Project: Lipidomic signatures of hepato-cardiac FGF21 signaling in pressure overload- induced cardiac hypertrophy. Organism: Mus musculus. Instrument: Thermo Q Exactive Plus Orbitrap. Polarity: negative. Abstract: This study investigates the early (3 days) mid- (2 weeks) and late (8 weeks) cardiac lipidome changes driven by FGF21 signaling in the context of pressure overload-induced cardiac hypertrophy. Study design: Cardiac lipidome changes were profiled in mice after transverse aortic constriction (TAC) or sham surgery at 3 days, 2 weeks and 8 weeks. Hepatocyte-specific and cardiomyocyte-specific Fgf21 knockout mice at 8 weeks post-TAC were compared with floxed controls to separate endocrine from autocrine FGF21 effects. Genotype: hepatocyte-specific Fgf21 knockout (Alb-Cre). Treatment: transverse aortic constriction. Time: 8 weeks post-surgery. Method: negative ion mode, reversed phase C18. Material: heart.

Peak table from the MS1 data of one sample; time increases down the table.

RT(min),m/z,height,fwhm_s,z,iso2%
6.76,731.6230,6.2e4,13,-,-
6.78,845.5671,1.4e5,12,-,-
6.78,948.4711,1.0e5,10,1,-
6.78,976.5074,9.9e4,11,-,-
6.78,547.0214,9.6e4,18,-,-
6.78,625.0497,6.8e4,45,-,-
6.78,171.0188,6.4e4,44,-,-
6.78,205.0085,5.7e4,29,-,-
6.79,886.4394,8.1e4,6,-,-
6.79,423.0084,7.6e4,25,-,-
6.79,633.0370,7.2e4,9,-,-
6.79,180.9907,6.7e4,17,-,-
6.79,235.1084,6.3e4,43,-,-
6.79,613.0503,5.9e4,12,-,-
6.79,207.1131,5.9e4,18,-,-
6.79,575.0529,5.9e4,20,-,-
6.79,591.0472,5.9e4,11,-,-
6.79,707.0537,5.9e4,14,-,-
6.79,525.0557,5.8e4,20,-,-
6.79,361.0120,5.8e4,12,-,-
6.79,523.0225,5.7e4,5,-,-
6.80,797.5347,2.8e5,9,1,15
6.80,887.4376,1.9e5,8,1,-
6.80,768.5560,1.8e5,9,1,-
6.80,943.5575,1.0e5,7,-,-
6.80,159.0551,7.3e4,44,-,-
6.81,838.4339,1.8e5,7,1,-
6.81,241.0101,8.5e4,34,-,-
6.81,619.0422,6.3e4,4,-,-
6.81,818.5504,6.1e4,7,-,-
6.81,563.0330,5.9e4,13,-,-
6.82,273.0167,7.7e4,45,-,-
6.82,319.0023,7.1e4,25,-,-
6.82,369.0361,6.9e4,44,-,-
6.82,533.0425,6.6e4,29,-,-
6.82,230.9879,6.0e4,19,-,-
6.82,281.0037,6.0e4,15,-,-
6.83,942.5544,1.3e5,11,-,-
6.83,734.5140,7.5e4,14,-,-
6.83,559.0215,6.9e4,28,-,-
6.83,573.0373,6.4e4,21,-,-
6.83,279.0065,6.0e4,21,-,-
6.85,839.6192,1.3e5,33,1,-
6.85,846.5700,7.1e4,13,-,-
6.86,977.5069,1.4e5,12,1,-
6.86,323.0136,1.1e5,28,-,-
6.86,342.8555,8.2e4,27,-,-
6.86,180.9724,6.6e4,23,-,-
6.87,874.5612,8.4e4,21,-,-
6.87,896.5645,6.7e4,14,1,-
6.87,607.0225,6.1e4,15,-,-
6.88,597.0188,6.8e4,32,-,-
6.88,463.0225,6.5e4,21,-,-
6.88,274.9960,5.8e4,10,-,-
6.89,890.5928,1.7e5,10,1,-
6.89,353.0245,7.9e4,7,-,-
6.89,235.1448,6.8e4,45,-,-
6.91,491.0336,6.3e4,22,-,-
6.91,295.0013,5.9e4,15,-,-
6.93,793.5589,7.3e4,7,-,-
6.93,483.0455,5.7e4,20,-,-
6.94,765.5477,2.7e5,5,-,-
6.94,221.1289,1.2e5,41,-,-
6.94,368.9997,6.5e4,28,-,-
6.94,289.0114,6.3e4,13,-,-
6.95,195.0065,6.6e4,25,-,-
6.96,245.8946,1.1e5,8,-,-
6.96,224.9979,6.1e4,20,-,-
6.96,214.0979,5.9e4,9,-,-
6.96,194.9877,5.8e4,8,-,-
6.98,166.0861,8.8e4,38,-,-
6.98,985.5115,7.7e4,9,1,-
6.98,794.5346,6.0e4,16,-,-
6.99,913.4539,2.6e5,9,1,-
6.99,912.4557,9.7e4,11,-,-
6.99,844.5349,8.4e4,15,1,-
6.99,401.0059,6.7e4,46,-,-
6.99,183.9162,5.9e4,8,-,-
6.99,397.0311,5.8e4,35,-,-
7.01,199.8502,2.3e5,9,-,-
7.01,243.8991,2.2e5,10,-,-
7.01,864.4499,1.9e5,9,1,-
7.01,243.9057,8.9e4,12,-,-
7.01,216.8531,8.7e4,8,-,-
7.01,244.8970,8.0e4,9,-,-
7.01,832.5123,7.0e4,8,-,-
7.01,240.9111,6.8e4,4,-,-
7.01,228.9052,6.5e4,22,-,-
7.02,878.5928,3.5e5,10,1,18
7.02,212.9101,9.1e4,15,-,-
7.02,247.8237,6.9e4,8,-,-
7.02,433.0117,6.3e4,35,-,-
7.03,840.5767,2.3e5,9,-,-
7.03,176.0706,6.9e4,18,-,-
7.04,403.0215,7.2e4,26,-,-
7.04,304.8661,6.9e4,10,-,-
7.04,911.5669,6.6e4,8,-,-
7.04,200.8503,6.2e4,9,-,-
7.06,383.0154,9.2e4,45,-,-
7.06,210.8471,8.9e4,17,-,-
